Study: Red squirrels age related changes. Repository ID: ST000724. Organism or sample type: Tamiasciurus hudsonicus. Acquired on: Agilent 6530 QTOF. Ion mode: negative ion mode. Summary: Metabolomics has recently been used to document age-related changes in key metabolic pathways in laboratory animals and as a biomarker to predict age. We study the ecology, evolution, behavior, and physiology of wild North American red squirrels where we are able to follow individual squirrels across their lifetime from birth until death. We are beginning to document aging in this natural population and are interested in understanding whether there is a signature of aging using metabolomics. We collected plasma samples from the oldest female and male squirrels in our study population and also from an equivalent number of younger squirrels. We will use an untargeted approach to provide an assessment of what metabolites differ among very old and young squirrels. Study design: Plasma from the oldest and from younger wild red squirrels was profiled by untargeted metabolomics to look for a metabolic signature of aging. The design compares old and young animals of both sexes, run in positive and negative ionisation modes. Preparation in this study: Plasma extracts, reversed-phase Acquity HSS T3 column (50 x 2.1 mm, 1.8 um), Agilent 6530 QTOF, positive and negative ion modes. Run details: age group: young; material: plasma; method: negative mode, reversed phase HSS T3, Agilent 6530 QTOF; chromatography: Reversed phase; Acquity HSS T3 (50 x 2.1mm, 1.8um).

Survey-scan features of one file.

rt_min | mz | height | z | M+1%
23.10 | 397.332 | 3.5e3 | - | -
23.10 | 469.367 | 2.1e3 | - | -
23.10 | 564.331 | 1.6e3 | - | -
23.11 | 325.271 | 4.1e3 | - | -
23.11 | 492.351 | 3.3e3 | - | -
23.11 | 341.269 | 3.3e3 | 1 | 23
23.11 | 489.215 | 2.4e3 | - | -
23.11 | 192.928 | 2.2e3 | - | -
23.11 | 569.358 | 1.7e3 | - | -
23.12 | 443.197 | 4.0e3 | - | -
23.12 | 425.237 | 2.5e3 | - | -
23.12 | 444.193 | 1.8e3 | - | -
23.13 | 468.218 | 5.6e3 | 1 | 40
23.13 | 363.251 | 4.8e3 | 1 | 30
23.13 | 395.190 | 3.4e3 | - | -
23.13 | 414.165 | 3.3e3 | - | -
23.13 | 458.198 | 2.3e3 | - | -
23.13 | 396.197 | 2.1e3 | - | -
23.13 | 482.202 | 1.8e3 | - | -
23.13 | 613.204 | 1.7e3 | 1 | 52
23.13 | 416.163 | 1.6e3 | - | -
23.14 | 610.410 | 5.9e3 | 1 | 36
23.14 | 718.481 | 2.4e3 | - | -
23.16 | 371.315 | 5.7e3 | 1 | 20
23.16 | 102.948 | 2.3e3 | - | -
23.16 | 410.179 | 1.8e3 | - | -
23.17 | 297.276 | 4.6e3 | - | -
23.17 | 377.280 | 3.7e3 | - | -
23.17 | 403.340 | 2.1e3 | - | -
23.17 | 379.156 | 1.7e3 | - | -
23.17 | 121.905 | 1.6e3 | - | -
23.17 | 173.927 | 5.0e3 | - | -
23.17 | 395.304 | 2.2e3 | - | -
23.17 | 242.944 | 1.8e3 | - | -
23.18 | 119.908 | 4.4e3 | - | -
23.18 | 197.023 | 2.6e3 | - | -
23.19 | 163.897 | 5.9e3 | - | -
23.19 | 129.936 | 4.4e3 | - | -
23.19 | 309.278 | 4.3e3 | - | -
23.19 | 449.321 | 3.8e3 | 1 | 42
